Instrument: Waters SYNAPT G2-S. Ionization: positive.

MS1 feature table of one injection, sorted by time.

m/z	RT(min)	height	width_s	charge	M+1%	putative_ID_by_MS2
395.131	2.90	4.6e3	15	-	-
383.130	2.96	1.1e4	49	-	-
397.110	2.96	9.9e3	15	-	-
221.078	2.96	8.1e3	20	-	-
166.086	2.96	6.8e3	17	-	-
297.112	2.96	4.6e3	20	-	-
279.131	3.02	7.8e5	12	-	-
257.149	3.02	5.5e5	12	-	-	C12H21N2O4+
305.110	3.02	1.4e5	12	-	-
240.123	3.02	6.5e4	15	-	-
344.206	3.02	6.2e4	12	1	18
272.185	3.02	6.0e4	12	-	-
130.050	3.02	5.7e4	15	-	-
147.077	3.02	2.4e4	15	-	-
137.060	3.02	2.2e4	15	-	-
262.105	3.02	1.5e4	24	-	-
281.136	3.02	1.1e4	20	-	-
407.093	3.02	1.1e4	20	-	-
266.102	3.02	1.1e4	25	-	-
111.080	3.02	1.0e4	29	-	-
109.065	3.02	7.3e3	15	-	-
427.192	3.02	7.0e3	15	-	-
276.123	3.02	6.1e3	25	-	-
227.125	3.02	5.4e3	15	-	-
307.115	3.02	4.1e3	20	-	-
265.118	3.02	3.9e3	20	-	-
233.080	3.02	3.9e3	15	-	-
239.089	3.10	4.3e4	20	-	-
209.079	3.10	1.8e4	17	-	-
316.211	3.10	1.6e4	17	-	-
123.080	3.10	1.4e4	17	-	-
151.075	3.10	8.0e3	17	-	-
207.100	3.10	7.3e3	37	-	-
427.156	3.10	6.9e3	32	-	-
411.129	3.10	6.9e3	34	-	-
211.131	3.10	5.1e3	29	-	-
287.200	3.16	1.1e4	20	-	-
302.141	3.16	8.9e3	17	-	-
323.157	3.16	7.2e3	29	1	20
265.104	3.16	5.5e3	29	-	-
469.166	3.16	5.4e3	17	-	-
191.070	3.24	2.5e5	13	-	-	C11H11O3+
288.084	3.24	4.9e4	20	1	12
163.076	3.24	2.3e4	17	-	-
209.115	3.24	7.7e3	24	-	-
399.125	3.24	6.9e3	25	-	-
223.094	3.24	6.1e3	25	-	-
395.131	3.24	4.6e3	12	-	-
193.049	3.24	3.7e3	25	-	-
291.131	3.30	2.7e4	22	-	-
387.161	3.30	2.3e4	12	-	-	C16H28NaO9+
311.147	3.30	7.9e3	20	-	-
463.156	3.30	7.0e3	20	1	26
393.114	3.30	6.0e3	24	-	-
293.136	3.30	5.5e3	33	-	-
107.049	3.30	5.2e3	17	-	-
272.185	3.38	9.4e4	20	1	14
330.227	3.38	5.8e4	15	1	20
304.211	3.38	4.6e4	28	-	-
483.145	3.38	1.9e4	32	-	-
267.121	3.38	1.5e4	15	-	-
327.104	3.38	9.3e3	28	-	-
188.071	3.38	5.2e3	12	-	-
206.081	3.38	4.9e3	28	-	-
307.115	3.38	4.2e3	15	-	-
130.065	3.38	4.1e3	15	-	-
284.185	3.43	1.2e5	17	1	14
385.145	3.43	1.3e4	28	1	19
165.091	3.43	1.0e4	20	-	-
337.088	3.43	8.7e3	20	-	-
473.197	3.43	6.9e3	12	1	19
287.146	3.43	5.9e3	37	-	-
197.129	3.43	4.5e3	12	-	-
305.185	3.43	4.1e3	28	-	-
135.044	3.49	4.8e3	20	1	16
250.110	3.49	4.2e3	24	-	-
346.221	3.57	6.2e4	17	-	-
462.231	3.57	1.8e4	24	1	23
221.079	3.57	5.9e3	20	-	-
269.136	3.57	5.9e3	17	-	-
130.050	3.63	1.3e4	17	-	-
332.242	3.63	1.2e4	40	-	-
411.197	3.63	1.1e4	17	-	-
129.066	3.63	6.9e3	17	-	-
147.077	3.63	5.1e3	17	-	-
170.060	3.71	2.5e5	21	-	-
115.054	3.71	1.1e4	17	-	-
391.098	3.71	7.2e3	28	-	-
483.145	3.77	7.3e4	12	1	20
267.121	3.77	3.8e4	17	-	-
349.088	3.77	3.2e4	20	1	17
272.185	3.77	1.2e4	17	-	-
307.114	3.77	1.2e4	17	-	-
207.101	3.77	8.8e3	17	-	-
249.111	3.77	8.5e3	17	-	-
199.021	3.77	6.8e3	17	-	-
151.075	3.77	6.4e3	17	-	-
149.096	3.77	5.6e3	17	-	-
231.101	3.77	5.6e3	17	-	-
274.200	3.77	5.0e3	28	-	-
203.107	3.77	4.9e3	28	-	-
189.091	3.77	4.6e3	40	-	-
499.119	3.77	4.4e3	12	-	-
130.065	3.77	3.9e3	12	-	-
302.195	3.85	1.2e4	15	-	-
358.221	3.85	8.2e3	28	-	-
313.162	3.85	7.5e3	15	-	-
165.055	3.85	6.0e3	15	-	-
161.059	3.85	5.7e3	15	-	-
477.135	3.85	5.0e3	20	-	-
131.049	3.91	1.7e5	12	-	-	C9H7O+
449.140	3.91	4.1e4	20	-	-
118.065	3.91	1.2e4	17	-	-
481.129	3.91	9.3e3	17	-	-
269.135	3.91	8.2e3	17	-	-
383.130	3.91	6.6e3	20	-	-
295.151	3.91	4.2e3	28	-	-
407.130	3.91	4.1e3	20	1	23
497.124	3.91	3.9e3	17	1	15
233.116	3.97	9.9e3	12	-	-
425.142	3.97	8.8e3	15	1	22
251.126	3.97	6.1e3	15	1	19
137.060	3.97	4.5e3	15	-	-
193.121	3.97	4.2e3	15	-	-
377.083	4.10	8.4e3	25	-	-
161.060	4.10	7.2e3	37	1	15
265.104	4.18	1.9e4	17	1	15
358.221	4.18	5.4e3	13	-	-
399.161	4.18	5.4e3	17	1	21
326.196	4.18	4.8e3	12	1	31
509.161	4.24	4.3e4	20	-	-
197.080	4.24	3.2e4	13	-	-
333.130	4.24	6.8e3	17	-	-
397.146	4.32	5.5e3	20	-	-
130.065	4.38	3.9e4	12	-	-	C9H8N+
274.201	4.38	2.3e4	20	-	-
149.096	4.38	1.2e4	17	-	-
409.147	4.38	4.4e3	17	-	-
293.147	4.44	6.1e5	12	1	12
271.165	4.44	2.7e5	12	-	-
130.050	4.44	5.5e4	15	-	-
519.218	4.44	5.1e4	20	-	-	C25H36NaO10+
254.139	4.44	3.6e4	12	-	-
129.066	4.44	2.8e4	24	-	-
147.077	4.44	2.8e4	15	-	-
257.190	4.44	2.8e4	12	-	-
303.195	4.44	2.5e4	12	-	-
328.211	4.44	2.5e4	15	1	17
285.185	4.44	2.1e4	24	1	20
125.096	4.44	1.9e4	15	1	8
315.128	4.44	1.7e4	15	-	-
309.119	4.44	1.6e4	20	-	-
267.120	4.44	1.4e4	15	-	-
253.154	4.44	8.1e3	20	-	-
276.120	4.44	6.6e3	20	-	-
290.137	4.44	6.4e3	20	-	-
429.172	4.52	2.7e5	13	-	-	C18H30NaO10+
369.151	4.52	9.8e4	12	1	16
253.141	4.52	1.4e4	17	-	-
311.148	4.52	9.6e3	24	-	-
195.138	4.52	7.9e3	28	-	-
107.085	4.52	5.6e3	17	-	-
177.128	4.52	5.2e3	20	-	-
301.161	4.52	4.9e3	25	-	-
135.117	4.52	4.2e3	17	-	-
269.135	4.58	1.6e4	17	-	-
449.140	4.58	1.2e4	17	-	-
223.072	4.58	1.1e4	28	-	-
233.153	4.58	9.3e3	20	-	-
409.182	4.58	5.1e3	17	-	-
273.109	4.58	3.7e3	24	-	-
213.055	4.71	1.1e5	20	-	-	C13H9O3+
389.086	4.71	1.6e4	16	-	-
285.184	4.71	8.5e3	25	-	-
293.138	4.71	4.7e3	25	-	-
369.151	4.79	1.8e4	12	-	-
333.130	4.79	6.1e3	12	-	-
286.201	4.79	6.0e3	32	-	-
328.211	4.85	1.7e4	20	-	-
195.912	4.91	3.7e3	116	-	-
165.091	4.99	7.6e3	25	-	-
537.228	4.99	7.3e3	15	1	28
330.227	5.05	2.6e5	13	-	-
151.075	5.05	6.6e3	16	-	-
253.142	5.05	5.3e3	16	-	-
233.075	5.05	4.3e3	21	-	-
293.135	5.05	4.0e3	28	-	-
267.120	5.13	3.2e4	16	1	12
209.117	5.13	3.9e3	12	-	-
299.200	5.32	6.3e3	16	-	-
286.201	5.38	2.4e6	12	1	14
227.128	5.38	8.0e4	12	-	-
249.109	5.38	1.5e4	12	-	-
429.172	5.38	5.3e3	12	-	-
330.227	5.51	8.8e4	12	-	-
463.155	5.51	7.4e4	12	1	21
151.075	5.51	2.8e4	12	-	-
247.132	5.51	1.0e4	12	-	-	C15H19O3+
133.065	5.51	6.8e3	17	-	-
265.143	5.51	4.6e3	25	-	-
